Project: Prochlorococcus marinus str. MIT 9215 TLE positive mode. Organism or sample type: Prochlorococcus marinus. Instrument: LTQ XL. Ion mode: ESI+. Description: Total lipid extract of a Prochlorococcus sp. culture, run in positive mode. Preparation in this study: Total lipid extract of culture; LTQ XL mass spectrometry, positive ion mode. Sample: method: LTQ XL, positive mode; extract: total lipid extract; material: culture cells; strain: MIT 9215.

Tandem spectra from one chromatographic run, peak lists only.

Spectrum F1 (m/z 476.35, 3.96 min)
* 145.0611 [161]
* 157.1550 [155]
* 159.1539 [357]
* 169.1322 [134]
* 171.2130 [202]
* 173.1640 [378]
* 187.0906 [340]
* 197.2095 [164]
* 199.1658 [158]
* 201.2127 [229]
* 209.1079 [150]
* 211.1219 [252]
* 213.2074 [232]
* 223.2560 [212]
* 225.1343 [228]
* 237.1886 [191]
* 241.2355 [128]
* 249.3016 [130]
* 253.2746 [328]
* 254.2352 [208]
* 255.2310 [286]
* 265.1369 [148]
* 270.2329 [285]
* 271.2103 [267]
* 272.2328 [445]
* 283.1838 [266]
* 310.2593 [177]
* 321.2209 [165]
* 323.3003 [372]
* 355.3479 [124]
* 370.3140 [532]
* 384.3896 [151]
* 399.4086 [142]
* 443.4397 [359]
* 458.4256 [999]
* 461.3865 [479]

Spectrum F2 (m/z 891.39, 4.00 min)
* 553.2119 [284]
* 581.2740 [290]
* 611.2795 [973]
* 612.3710 [868]
* 613.2928 [999]
* 614.2978 [53]

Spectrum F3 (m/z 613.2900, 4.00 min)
* 479.1897 [180]
* 480.2449 [48]
* 551.2689 [46]
* 552.2572 [813]
* 553.2764 [999]
* 580.2353 [158]
* 581.2189 [848]

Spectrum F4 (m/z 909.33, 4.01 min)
* 597.2894 [55]
* 611.2950 [999]
* 612.3151 [486]
* 613.2729 [230]
* 628.4489 [299]
* 629.2566 [587]
* 630.2309 [283]
* 631.3036 [75]
* 889.3354 [515]
* 890.3235 [537]
* 891.3707 [88]

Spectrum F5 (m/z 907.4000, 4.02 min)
* 568.3270 [40]
* 578.2862 [54]
* 595.1873 [46]
* 597.3538 [73]
* 611.2863 [999]
* 612.2851 [76]
* 627.2536 [913]
* 628.2803 [755]
* 629.2673 [614]
* 630.2664 [88]
* 889.3167 [606]

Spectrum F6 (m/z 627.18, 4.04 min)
* 523.3482 [82]
* 539.2536 [65]
* 567.3114 [165]
* 578.2992 [64]
* 595.2202 [274]
* 596.3583 [75]
* 599.2407 [999]
* 600.3301 [127]
* 609.3178 [70]

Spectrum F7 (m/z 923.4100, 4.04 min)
* 514.2629 [173]
* 541.2540 [137]
* 558.2571 [173]
* 573.4152 [46]
* 600.2977 [760]
* 601.2575 [728]
* 611.2507 [510]
* 612.3016 [290]
* 613.4249 [113]
* 617.3593 [52]
* 626.1069 [45]
* 627.2438 [411]
* 628.2156 [40]
* 642.4546 [115]
* 643.3268 [771]
* 644.2538 [720]
* 645.1683 [999]
* 646.1895 [45]
* 819.5428 [90]
* 836.4119 [145]
* 877.9221 [71]
* 878.6811 [231]
* 879.3983 [804]
* 889.2983 [99]
* 890.3284 [91]
* 905.3904 [125]

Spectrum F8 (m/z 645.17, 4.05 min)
* 514.2792 [132]
* 539.1771 [57]
* 541.3226 [184]
* 553.3065 [77]
* 557.1890 [220]
* 558.3637 [359]
* 573.4599 [94]
* 584.5920 [61]
* 585.3082 [191]
* 600.3490 [114]
* 601.2657 [999]
* 612.2682 [678]
* 613.3329 [318]
* 617.2249 [123]
* 626.0997 [167]
* 627.2120 [247]

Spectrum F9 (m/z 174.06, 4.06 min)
* 118.0486 [120]
* 132.0505 [999]
* 144.9664 [42]
* 146.0105 [55]
* 159.0223 [172]

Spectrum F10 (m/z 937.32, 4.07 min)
* 541.3170 [69]
* 572.3149 [245]
* 599.2307 [135]
* 627.2457 [999]
* 631.2795 [70]
* 641.2982 [313]
* 656.3784 [81]
* 657.3077 [324]
* 658.3762 [430]
* 659.2924 [759]
* 660.3837 [48]
* 819.5025 [148]
* 850.5092 [126]
* 877.4807 [44]
* 905.3351 [386]

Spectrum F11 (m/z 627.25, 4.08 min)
* 523.4970 [105]
* 553.3604 [289]
* 566.2468 [80]
* 594.2579 [61]
* 595.2917 [87]
* 599.2891 [999]
* 600.3055 [172]

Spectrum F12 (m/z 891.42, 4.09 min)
* 553.3254 [267]
* 581.2587 [268]
* 611.2851 [777]
* 612.3084 [656]
* 613.2381 [999]

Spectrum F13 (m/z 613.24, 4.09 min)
* 479.2086 [196]
* 536.1990 [44]
* 552.2886 [707]
* 553.2773 [999]
* 580.2632 [160]
* 581.2228 [904]

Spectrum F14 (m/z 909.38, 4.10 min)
* 597.3106 [124]
* 598.3287 [57]
* 611.3271 [999]
* 612.3303 [566]
* 613.3455 [249]
* 627.5161 [49]
* 628.4099 [390]
* 629.3013 [833]
* 630.2561 [322]
* 631.3151 [102]
* 889.4399 [622]
* 890.3775 [615]
* 891.3204 [133]

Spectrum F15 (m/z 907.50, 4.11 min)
* 567.2138 [51]
* 568.2423 [57]
* 578.3359 [43]
* 595.2737 [162]
* 596.3379 [113]
* 597.2603 [103]
* 611.2820 [768]
* 612.2951 [75]
* 627.2593 [999]
* 628.2350 [841]
* 629.2056 [558]
* 630.2739 [65]
* 889.2793 [494]

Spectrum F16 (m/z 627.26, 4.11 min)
* 523.2661 [53]
* 539.2855 [114]
* 540.3209 [82]
* 567.2372 [441]
* 568.2618 [300]
* 578.2385 [228]
* 595.2771 [996]
* 596.2482 [419]
* 599.2459 [999]
* 600.3444 [591]
* 609.2842 [61]

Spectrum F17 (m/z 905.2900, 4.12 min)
* 567.3701 [102]
* 595.2119 [231]
* 625.2373 [78]
* 626.4230 [96]
* 627.2499 [999]
* 628.2699 [69]

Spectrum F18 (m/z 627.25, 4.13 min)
* 539.2526 [153]
* 566.2582 [88]
* 567.2582 [500]
* 595.2399 [999]
* 596.2659 [83]
* 599.2658 [885]
* 609.2524 [40]

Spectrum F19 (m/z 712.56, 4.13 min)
* 221.2053 [143]
* 223.1694 [46]
* 265.0996 [129]
* 273.0624 [233]
* 283.1859 [68]
* 309.1035 [87]
* 327.2507 [136]
* 371.3538 [176]
* 415.2752 [772]
* 416.3281 [93]
* 511.3717 [57]
* 555.3136 [999]
* 556.3065 [193]
* 680.5732 [57]
* 681.3403 [47]
* 694.4919 [54]
* 695.4346 [113]
* 696.3958 [82]

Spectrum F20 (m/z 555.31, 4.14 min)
* 174.9498 [57]
* 176.9756 [91]
* 221.1003 [98]
* 265.0937 [82]
* 327.2581 [174]
* 371.3766 [110]
* 415.3289 [999]
* 467.2806 [55]

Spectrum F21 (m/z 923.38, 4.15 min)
* 514.3848 [124]
* 541.2408 [80]
* 558.3390 [148]
* 573.3444 [55]
* 600.3303 [516]
* 601.3578 [523]
* 611.2191 [307]
* 612.2831 [144]
* 613.2814 [66]
* 625.1862 [41]
* 626.3013 [46]
* 627.3378 [362]
* 642.5062 [139]
* 643.2896 [999]
* 644.2885 [711]
* 645.2776 [808]
* 819.4886 [69]
* 836.4803 [109]
* 878.4898 [317]
* 879.4233 [639]
* 889.3005 [69]
* 905.4523 [114]

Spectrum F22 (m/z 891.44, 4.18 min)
* 553.3005 [243]
* 554.3743 [50]
* 581.2280 [263]
* 611.3165 [543]
* 612.3080 [578]
* 613.2352 [999]
* 614.1900 [89]
* 831.3257 [50]

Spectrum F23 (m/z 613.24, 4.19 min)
* 479.2404 [193]
* 480.3525 [52]
* 552.1945 [666]
* 553.2320 [967]
* 554.2417 [68]
* 580.2178 [131]
* 581.2451 [999]
* 582.3022 [66]

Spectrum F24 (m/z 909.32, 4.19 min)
* 569.2267 [68]
* 596.2941 [69]
* 597.3374 [175]
* 598.2374 [81]
* 611.3047 [993]
* 612.3046 [504]
* 613.2701 [253]
* 627.5003 [88]
* 628.4217 [521]
* 629.2809 [999]
* 630.2711 [377]
* 631.3471 [99]
* 847.4999 [53]
* 889.3447 [587]
* 890.3346 [602]
* 891.3707 [113]

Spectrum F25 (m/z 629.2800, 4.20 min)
* 540.1946 [48]
* 541.2837 [126]
* 568.2039 [267]
* 569.2360 [558]
* 570.3299 [121]
* 578.2211 [333]
* 579.2127 [169]
* 580.2642 [73]
* 596.2310 [409]
* 597.2360 [943]
* 598.3063 [217]
* 600.3176 [177]
* 601.2843 [555]
* 602.2542 [102]
* 611.2783 [999]
* 612.2817 [245]

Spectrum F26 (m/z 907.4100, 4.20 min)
* 567.2285 [66]
* 568.2393 [49]
* 595.2767 [208]
* 596.3211 [117]
* 597.2779 [100]
* 611.2411 [373]
* 627.2661 [999]
* 628.2565 [568]
* 629.2045 [352]
* 889.3455 [184]

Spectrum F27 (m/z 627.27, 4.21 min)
* 539.2920 [125]
* 540.3124 [69]
* 566.4774 [54]
* 567.2169 [424]
* 568.2347 [273]
* 578.3242 [86]
* 595.2154 [999]
* 596.3367 [404]
* 599.2495 [512]
* 600.2720 [274]

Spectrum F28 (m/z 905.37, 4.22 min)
* 567.2907 [138]
* 595.2467 [266]
* 625.2736 [112]
* 626.4153 [121]
* 627.2410 [999]
* 628.2075 [137]
* 877.5629 [44]

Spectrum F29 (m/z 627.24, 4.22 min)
* 523.1882 [45]
* 539.2895 [135]
* 566.2723 [128]
* 567.2309 [464]
* 595.2482 [999]
* 596.3615 [86]
* 599.2398 [645]
* 600.3472 [53]

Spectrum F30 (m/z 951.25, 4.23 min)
* 627.3315 [57]
* 639.2530 [77]
* 641.2493 [652]
* 645.2736 [60]
* 653.3360 [139]
* 654.2711 [56]
* 655.3652 [175]
* 670.2582 [42]
* 671.3143 [245]
* 672.4818 [231]
* 673.2296 [999]
* 674.1875 [51]
* 917.5074 [73]
* 919.5457 [64]
* 921.3509 [54]
* 931.5057 [156]
* 932.5583 [63]

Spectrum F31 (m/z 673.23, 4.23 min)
* 521.3626 [41]
* 530.2407 [88]
* 540.2877 [40]
* 555.3506 [123]
* 558.3565 [108]
* 567.2170 [41]
* 578.1163 [62]
* 581.2520 [67]
* 585.2913 [264]
* 586.3300 [523]
* 587.3059 [81]
* 595.3179 [108]
* 596.8875 [79]
* 609.2059 [43]
* 613.1641 [557]
* 614.2974 [155]
* 617.3789 [156]
* 622.1911 [92]
* 623.2925 [425]
* 626.2192 [79]
* 627.2842 [324]
* 640.1920 [133]
* 641.2979 [999]
* 642.2996 [154]
* 644.5493 [145]
* 645.2730 [624]
* 654.3371 [97]
* 655.2822 [212]

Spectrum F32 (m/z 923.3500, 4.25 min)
* 514.2975 [133]
* 541.3480 [99]
* 558.3796 [131]
* 573.3090 [56]
* 585.2468 [65]
* 600.2790 [482]
* 601.2892 [511]
* 611.2984 [322]
* 612.2978 [176]
* 613.2725 [75]
* 625.1771 [72]
* 626.1873 [53]
* 627.2745 [363]
* 642.6067 [197]
* 643.2528 [999]
* 644.3377 [870]
* 645.2462 [806]
* 819.5513 [76]
* 836.6129 [99]
* 878.3568 [232]
* 879.3876 [623]
* 889.2293 [43]
* 890.2765 [48]
* 905.4172 [121]

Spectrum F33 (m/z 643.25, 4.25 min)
* 557.3004 [84]
* 583.2632 [73]
* 585.3143 [41]
* 611.2213 [999]
* 612.3398 [502]
* 615.2201 [157]
* 616.2586 [76]
* 625.2564 [93]
* 626.2393 [89]

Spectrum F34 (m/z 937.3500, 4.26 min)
* 541.2656 [60]
* 572.3509 [237]
* 599.2941 [85]
* 625.2698 [53]
* 626.3807 [89]
* 627.2993 [789]
* 628.3382 [45]
* 631.3738 [81]
* 641.3226 [221]
* 656.1397 [99]
* 657.2365 [631]
* 658.2453 [500]
* 659.2286 [999]
* 660.1415 [54]
* 819.4829 [116]
* 850.4914 [142]
* 873.3134 [44]
* 877.4800 [41]
* 905.3414 [262]

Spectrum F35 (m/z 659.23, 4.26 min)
* 491.3333 [60]
* 539.2144 [55]
* 541.2386 [80]
* 565.3124 [63]
* 570.7014 [89]
* 571.3547 [340]
* 572.2901 [999]
* 573.2276 [40]
* 586.2522 [175]
* 587.3084 [43]
* 596.1519 [74]
* 598.2422 [197]
* 599.2842 [511]
* 608.2547 [87]
* 609.2153 [87]
* 615.2823 [146]
* 626.2220 [261]
* 627.2528 [760]
* 628.2038 [45]
* 630.2332 [121]
* 631.3493 [422]
* 640.1959 [45]
* 641.2238 [222]

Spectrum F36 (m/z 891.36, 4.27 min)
* 553.2722 [290]
* 581.2851 [258]
* 611.2841 [585]
* 612.3097 [527]
* 613.2697 [999]
* 614.2527 [52]

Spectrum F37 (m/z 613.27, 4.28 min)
* 479.2303 [210]
* 552.2305 [539]
* 553.2535 [999]
* 580.4274 [218]
* 581.2845 [933]

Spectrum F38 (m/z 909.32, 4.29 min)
* 569.2712 [42]
* 596.3420 [44]
* 597.2878 [181]
* 598.2408 [67]
* 611.2983 [999]
* 612.2797 [514]
* 613.3013 [251]
* 627.3051 [54]
* 628.5219 [549]
* 629.3057 [789]
* 630.2632 [353]
* 631.3192 [95]
* 889.3257 [559]
* 890.3430 [560]
* 891.3328 [72]

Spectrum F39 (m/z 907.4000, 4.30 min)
* 567.2455 [62]
* 568.2295 [58]
* 595.2286 [192]
* 596.3093 [139]
* 597.2701 [78]
* 611.2534 [454]
* 627.2583 [999]
* 628.2515 [610]
* 629.2317 [382]
* 889.2748 [247]

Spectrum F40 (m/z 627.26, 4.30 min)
* 539.2299 [151]
* 540.2950 [67]
* 567.2818 [547]
* 568.3365 [318]
* 578.2221 [123]
* 595.2236 [999]
* 596.2497 [406]
* 599.3004 [699]
* 600.2759 [353]
